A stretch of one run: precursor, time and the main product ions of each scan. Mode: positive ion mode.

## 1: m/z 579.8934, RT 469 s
above 20% of base peak: 87.0438; 229.1460; 579.8895
5-20%: 88.0436; 89.0585; 117.0894; 142.9361; 200.1250; 203.1337; 211.9607; 217.1382; 223.0510; 242.8675; 266.8566; 315.3008; 319.2136; 337.1044; 341.2558; 344.3121; 368.7869; 404.7624; 429.3194; 536.8192; 543.3691; 577.4173

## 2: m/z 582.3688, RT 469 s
above 20% of base peak: 87.0444; 582.3671
5-20%: 229.1489; 579.8875; 580.3906
below 5%: 133.0908; 141.0750; 145.0922; 200.1195; 203.1244; 229.2213; 230.1469; 242.2822; 243.9056; 245.7506; 262.1721; 265.2776; 287.1887; 319.2153; 337.2160; 365.1368; 404.8155; 405.3709; 412.7614; 430.7846; 439.3370; 484.7610; 508.5239; 559.8525; 559.8888; 579.7816; 580.2073; 580.3229; 580.4614

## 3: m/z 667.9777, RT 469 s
above 20% of base peak: 87.0449; 175.1348; 186.1226; 186.2102; 215.1394; 233.1763; 244.1618; 283.2433; 302.2144; 303.1996; 313.1856; 313.2075; 328.7524; 367.1640; 407.3135; 417.1756; 476.3422; 580.5939; 582.3336; 586.6401; 621.4240; 622.4364; 639.8616; 654.2961; 659.4716; 659.9738; 665.4738; 667.9744

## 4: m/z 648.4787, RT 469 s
above 20% of base peak: 175.1330; 337.1049
5-20%: 117.0916; 146.1088; 204.1550; 233.1691; 338.1085
below 5%: 87.0430; 166.1052

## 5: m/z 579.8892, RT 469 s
above 20% of base peak: 87.0439; 579.8892
5-20%: 81.0307; 117.0971; 164.9355; 167.0718; 170.1571; 197.1106; 200.1323; 203.1346; 229.1384; 231.0790; 235.1570; 264.8334; 278.8741; 286.8454; 287.1847; 299.1460; 319.2320; 321.8022; 337.0623; 337.1143; 345.7213; 364.7513; 371.2328; 453.0041; 538.9538; 576.4221; 577.3195

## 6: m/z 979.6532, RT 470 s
above 20% of base peak: 979.6558
5-20%: 109.0977; 136.0650; 142.9495; 158.1256; 176.1395; 198.9710; 202.0307; 216.1642; 244.1697; 272.2082; 309.2657; 337.1007; 430.8121; 431.7614; 471.2961; 483.1660; 501.2219; 508.7429; 560.4269; 777.6057; 843.4907; 882.8706; 892.5916; 933.6525; 947.2604; 959.5009; 973.4466; 975.7118; 976.7374; 977.7315
below 5%: 489.1035; 703.4106; 933.8769

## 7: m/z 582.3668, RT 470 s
above 20% of base peak: 582.3702
5-20%: 87.0439; 579.8931; 580.3875
below 5%: 81.0319; 136.1163; 157.1240; 200.1231; 229.1126; 229.1396; 244.8925; 256.1265; 261.1728; 264.2634; 287.1863; 316.2139; 319.2114; 337.1083; 341.2057; 357.1855; 365.1345; 368.7999; 374.2244; 397.3741; 494.9422; 530.3295; 530.8331; 559.3634; 559.8873; 577.2130; 578.9055; 579.3724; 579.5195

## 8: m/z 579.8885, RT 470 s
above 20% of base peak: 87.0439; 164.9321; 182.9825; 262.9064; 337.0995; 559.8671; 579.8905
5-20%: 96.9090; 99.0826; 101.0993; 157.1269; 175.0909; 187.0386; 200.1241; 203.1116; 226.2544; 227.8783; 229.1444; 231.9996; 258.1629; 264.2581; 316.2086; 319.2075; 322.8108; 373.2493; 393.2253; 417.1252; 445.0953; 481.2773; 499.4121; 512.9137; 521.9412; 528.4796; 560.3659; 561.3716; 577.4672

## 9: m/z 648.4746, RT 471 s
above 20% of base peak: 337.1042
5-20%: 117.0904; 175.1325; 338.1064
below 5%: 112.9039; 149.0618; 233.1693; 308.2109; 339.1152; 359.2717; 367.2817; 645.4793

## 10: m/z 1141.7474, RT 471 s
above 20% of base peak: 337.1050; 1141.7494
5-20%: 87.0461; 341.8419; 357.2631; 386.8175; 571.4911; 828.7751; 892.9269; 951.7923; 1095.7423; 1096.7521; 1123.0333; 1137.8077; 1137.9016; 1138.7764
below 5%: 357.1677; 378.1508; 418.9861; 454.2372; 601.3764; 618.8349; 640.9163; 731.5253; 797.3927; 809.0952; 876.6260; 1028.6549; 1037.6968; 1097.7234; 1107.6409; 1137.2589; 1137.5608; 1137.9930

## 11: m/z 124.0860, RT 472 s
above 20% of base peak: 124.0871
below 5%: 102.9505

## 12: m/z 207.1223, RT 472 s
above 20% of base peak: 165.1157; 166.0974; 207.1261
5-20%: 83.0634; 84.0469; 124.0878; 125.0721; 148.0859; 149.0942
below 5%: 84.0632; 149.0699

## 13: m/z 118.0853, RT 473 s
above 20% of base peak: 118.0851
5-20%: 98.2864

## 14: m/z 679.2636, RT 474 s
above 20% of base peak: 337.1075; 365.1363
5-20%: 338.1037; 365.0749; 366.1419; 677.4167
below 5%: 99.0487; 99.8940; 117.0716; 140.0696; 189.1555; 196.1493; 200.8573; 223.1065; 227.1278; 293.9501; 311.2916; 313.2677; 340.2650; 364.9345; 460.2949; 641.9429; 657.3722; 677.4684

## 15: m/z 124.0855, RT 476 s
above 20% of base peak: 124.0874
5-20%: 123.0929; 124.0359
below 5%: 124.1603

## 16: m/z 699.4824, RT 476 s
above 20% of base peak: 337.1024; 699.4746
5-20%: 85.0662; 117.0862; 137.1063; 156.0640; 175.1327; 184.0729; 186.1270; 233.1703; 234.1734; 235.0353; 273.1858; 297.7276; 299.1608; 309.2291; 312.2898; 337.0212; 338.1023; 365.1384; 369.3537; 385.1853; 408.7769; 426.7000; 447.8370; 498.7848; 555.5178; 561.4830; 609.4494; 635.5416; 688.5021; 696.5050; 696.9721; 697.4194; 697.5016; 697.5868

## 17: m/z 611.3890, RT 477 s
above 20% of base peak: 611.3866
5-20%: 81.0319; 87.0443; 99.0835; 258.1689; 608.9186; 609.4117
below 5%: 88.0491; 113.0578; 140.9011; 145.0847; 157.1248; 173.1199; 186.1325; 215.1486; 229.1465; 230.1436; 255.2584; 261.1635; 309.0020; 326.2954; 337.1010; 365.3163; 369.3173; 457.2773; 473.2656; 476.1702; 526.5569; 526.6749; 533.3484; 555.0304

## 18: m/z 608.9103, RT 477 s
above 20% of base peak: 87.0407; 186.1237; 200.1196; 203.1312; 204.1301; 217.1591; 229.1499; 233.1690; 258.1607; 263.1648; 308.2252; 326.3113; 357.2544; 359.2047; 484.7031; 513.2375; 586.4036; 588.8514; 589.8883; 608.9023
5-20%: 146.1221; 167.1086; 285.1624; 288.8521; 427.0732; 498.8595; 573.3583; 588.3777; 588.8860

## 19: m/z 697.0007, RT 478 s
above 20% of base peak: 117.0928; 147.1132; 171.1870; 175.1347; 215.1469; 233.1673; 242.8462; 273.1817; 286.8401; 311.3006; 312.3021; 337.1028; 350.2506; 358.9303; 386.4494; 389.2537; 488.9434; 611.8775; 639.3737; 682.6086; 688.4829; 697.0032
5-20%: 255.1602; 265.2572; 353.2810; 383.3727; 397.3231; 423.3666; 540.4504; 661.4700; 676.6347; 678.6478; 679.4932; 688.9858; 694.8912; 695.2414

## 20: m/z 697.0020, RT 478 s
above 20% of base peak: 117.0921; 175.1321; 186.1251; 215.1395; 244.1616; 273.1815; 299.7310; 337.1013; 429.2725; 505.3418; 611.8844; 696.9942
5-20%: 87.0452; 99.0829; 118.8349; 186.9096; 265.2563; 329.1855; 365.1317; 434.3427; 447.3183; 533.8630; 544.6909; 611.4249; 622.5868; 651.4390; 674.0120; 679.5120; 688.4902; 694.8659; 695.0178; 695.4032

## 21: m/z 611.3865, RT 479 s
above 20% of base peak: 611.3887
5-20%: 87.0438; 200.1231; 258.1642; 588.3920; 608.9067; 609.4241
below 5%: 76.0779; 195.0986; 203.1294; 226.0194; 261.1721; 270.9541; 287.1819; 307.7063; 317.7077; 320.2164; 337.1028; 345.2256; 496.8568; 518.9315; 533.3320; 561.6260; 588.8843; 589.3857; 609.7250

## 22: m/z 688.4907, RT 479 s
above 20% of base peak: 117.0910; 175.1337; 186.1253; 233.1772; 244.1677
5-20%: 99.0612; 115.0687; 139.0616; 140.1853; 164.9286; 215.1438; 245.1646; 263.1963; 273.1854; 302.2063; 309.3042; 314.1901; 349.2567; 355.1872; 369.0697; 407.2867; 465.3380; 505.3393; 534.8633; 543.0207; 603.4029; 606.3096; 613.3439; 621.4255; 655.4443; 685.4402

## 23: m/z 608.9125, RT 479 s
above 20% of base peak: 87.0435; 337.0988; 608.9067
5-20%: 81.0297; 101.0951; 117.0908; 164.9307; 177.1165; 200.0902; 201.0929; 203.1154; 211.0939; 229.1433; 244.1647; 258.1675; 261.1602; 287.1948; 299.1586; 317.3081; 341.1937; 346.2253; 368.8153; 374.2369; 446.1737; 559.8705; 574.3982; 583.1492; 588.3751; 589.3907; 604.0610; 606.4232; 606.9327

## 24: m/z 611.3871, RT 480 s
above 20% of base peak: 87.0443; 611.3918
5-20%: 175.1373; 608.9092; 609.4145
below 5%: 81.0294; 114.0347; 115.0832; 116.0656; 145.0855; 186.1265; 200.1276; 203.1266; 207.1391; 215.1822; 228.9789; 229.1441; 258.1669; 287.1773; 287.6901; 365.1363; 472.5426; 533.3290; 573.3538; 586.2053; 588.8823; 609.0526; 609.6232

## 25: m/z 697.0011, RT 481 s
above 20% of base peak: 117.0921; 175.1390; 186.1269; 215.1466; 233.1786; 244.1680; 273.1855; 302.2145; 389.2515; 611.9023; 679.4590; 688.4802; 695.0425; 696.9975
5-20%: 101.0720; 157.1001; 176.1375; 233.0781; 263.7105; 291.2206; 302.1894; 337.1031; 430.3111; 447.3180; 505.3434; 525.5012; 561.3657; 619.4261; 694.5078

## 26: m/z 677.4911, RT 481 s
above 20% of base peak: 117.0909; 175.1345; 233.1744; 337.1051; 365.1384
5-20%: 115.0736; 173.1188; 204.1548; 291.2157; 338.1071; 366.1474; 407.3004; 523.3921
below 5%: 87.0452; 100.0834; 108.0852; 117.0735; 118.0941; 137.1046; 146.1135; 196.1342; 232.9376; 234.1680; 243.0578; 249.8083; 262.1976; 265.7563; 338.0807; 366.1050; 366.7831; 367.1505; 370.0553; 519.2997; 552.3281; 612.3792; 642.4620

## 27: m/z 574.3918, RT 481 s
above 20% of base peak: 574.3854
5-20%: 81.0336; 83.0867; 87.0475; 100.0847; 153.1228; 206.1416; 262.1243; 337.1039; 411.2615; 500.5090; 527.3549; 572.4824
below 5%: 158.1263; 186.9173; 200.9092; 213.1098; 265.1854; 320.8777; 322.9970; 324.3000; 338.1175; 341.0716; 403.0046; 416.7784; 486.5805; 504.3268; 530.9590; 554.0551; 572.4036

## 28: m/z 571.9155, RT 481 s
above 20% of base peak: 81.0308; 87.0440; 121.0999; 142.9432; 145.0861; 164.9326; 177.1245; 183.0211; 195.1468; 199.1257; 200.1203; 215.1677; 231.1694; 233.1825; 234.1801; 244.8875; 261.1102; 276.0999; 277.1288; 312.3277; 322.8852; 353.0324; 381.2081; 387.7653; 428.2094; 429.2638; 442.6779; 448.3082; 448.7416; 458.3199; 499.7007; 510.6945; 522.0345; 541.2141; 569.2862; 569.5434

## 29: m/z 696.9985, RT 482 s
above 20% of base peak: 117.0920; 215.1522; 244.1671; 273.1851; 337.1012; 685.9951; 688.9934; 689.4906; 694.5248; 696.9982
5-20%: 81.0356; 118.0899; 119.0966; 175.1283; 176.1329; 186.1147; 233.1775; 293.0810; 313.2063; 331.7250; 332.7373; 338.1118; 371.2341; 389.2448; 441.3024; 465.3296; 688.4716; 693.0034; 693.4642; 694.4346; 695.0305

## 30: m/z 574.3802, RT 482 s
above 20% of base peak: 337.1047; 574.3845
5-20%: 87.0404; 109.0972; 164.9367; 170.9430; 261.1162; 264.2677; 267.2774; 282.8656; 283.2712; 309.1422; 320.1810; 320.8325; 322.1691; 335.8590; 349.2568; 365.1401; 384.7682; 389.7811; 410.7274; 414.3804; 429.2204; 430.1914; 442.7585; 448.7344; 482.1714; 545.3746; 571.3781; 571.9222; 572.3613

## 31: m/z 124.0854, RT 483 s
above 20% of base peak: 124.0866
5-20%: 116.9681
below 5%: 86.0579

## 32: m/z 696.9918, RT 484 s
above 20% of base peak: 81.0273; 117.0920; 120.0878; 158.1199; 186.1277; 215.1366; 233.1788; 234.1845; 244.1672; 249.2674; 254.8838; 255.1514; 256.9708; 273.1855; 301.2930; 302.2086; 324.8798; 329.1876; 331.2374; 337.1008; 386.7599; 389.2526; 516.2585; 539.9977; 601.4257; 611.8215; 621.4329; 636.9613; 641.5430; 652.9224; 692.9467; 694.4626; 696.9904

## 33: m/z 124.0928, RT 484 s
above 20% of base peak: 83.0607; 107.0564; 116.9709

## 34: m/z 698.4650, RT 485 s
above 20% of base peak: 185.1235; 215.1461; 696.6685; 698.4686
5-20%: 117.0908; 157.1234; 159.1344; 175.1307; 177.1626; 185.0826; 186.8864; 271.1868; 273.1837; 311.7242; 337.1039; 337.2008; 362.9543; 394.7506; 425.2460; 429.2187; 446.7155; 504.3237; 524.5095; 559.5204; 656.9458; 659.7988; 664.5361; 678.4993; 687.4973; 688.4887; 695.0391; 695.2928; 695.9381; 696.1810

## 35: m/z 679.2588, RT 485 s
above 20% of base peak: 337.1048; 365.1356; 366.1352
5-20%: 175.1330; 233.1693; 291.2170; 338.1033; 367.1429; 677.4127
below 5%: 204.1133; 312.1219; 339.1126; 350.2562; 365.0601; 367.2392; 487.9352; 675.9560; 675.9965

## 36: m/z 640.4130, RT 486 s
above 20% of base peak: 638.4318; 640.4140
5-20%: 287.6840; 325.1746; 335.3484; 337.2471; 338.1017; 345.2181; 386.7514; 386.8073; 397.3868; 550.9022; 574.8676; 611.3747; 625.2520; 637.5418; 638.3897; 638.5164
below 5%: 81.0295; 185.1250; 201.9881; 271.2420; 306.8657; 316.7128; 337.1078; 573.1635; 593.6572; 595.4265; 597.6099; 617.3807; 629.9587; 637.3388

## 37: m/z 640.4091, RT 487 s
above 20% of base peak: 87.0435; 640.4084
5-20%: 145.0854; 200.1207; 229.1401; 258.1672; 287.1819; 319.2058; 337.1030; 637.5375; 637.9346; 638.4309
below 5%: 88.0214; 99.0827; 117.0936; 144.0794; 153.0899; 175.1307; 197.0731; 201.1046; 230.1411; 240.1614; 241.1119; 249.1161; 326.8127; 329.2466; 365.1381; 408.8180; 475.2889; 545.3714; 546.3375; 589.9276; 619.3726; 638.5080

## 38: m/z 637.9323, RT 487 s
above 20% of base peak: 87.0436; 637.9292
5-20%: 99.0803; 101.0956; 144.0755; 198.0908; 203.1297; 210.9570; 229.1424; 241.1454; 244.1531; 258.1646; 259.1247; 261.1306; 284.7099; 311.3037; 321.1086; 323.2038; 337.1107; 415.1870; 417.2441; 515.7015; 617.3373; 617.4028; 619.4242; 627.9548; 630.5685; 635.1493; 635.4604; 635.4989; 636.2095

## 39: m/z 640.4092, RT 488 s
above 20% of base peak: 640.4105
5-20%: 87.0431; 229.1460; 637.5439; 637.9426; 638.4418
below 5%: 81.0319; 139.0762; 142.9508; 145.0855; 167.1202; 186.9085; 191.1868; 198.0914; 200.1255; 244.1678; 252.1697; 258.1650; 261.1591; 265.1595; 309.2823; 312.2957; 335.3376; 337.1021; 374.1937; 417.2571; 473.2751; 492.0049; 617.8976; 638.5491; 638.6336

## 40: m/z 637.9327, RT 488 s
above 20% of base peak: 81.0311; 87.0440; 200.1219; 337.0982; 637.9330
5-20%: 88.0464; 133.0868; 175.1288; 215.1452; 229.1531; 256.1838; 261.1669; 283.2704; 287.1865; 302.7046; 308.8799; 316.2129; 329.2450; 337.2316; 341.1976; 399.2804; 426.9880; 614.1533; 617.3260; 617.3964; 635.5161

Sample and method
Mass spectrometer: maXis
Run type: blank
Project: Danone fermentation study
MassIVE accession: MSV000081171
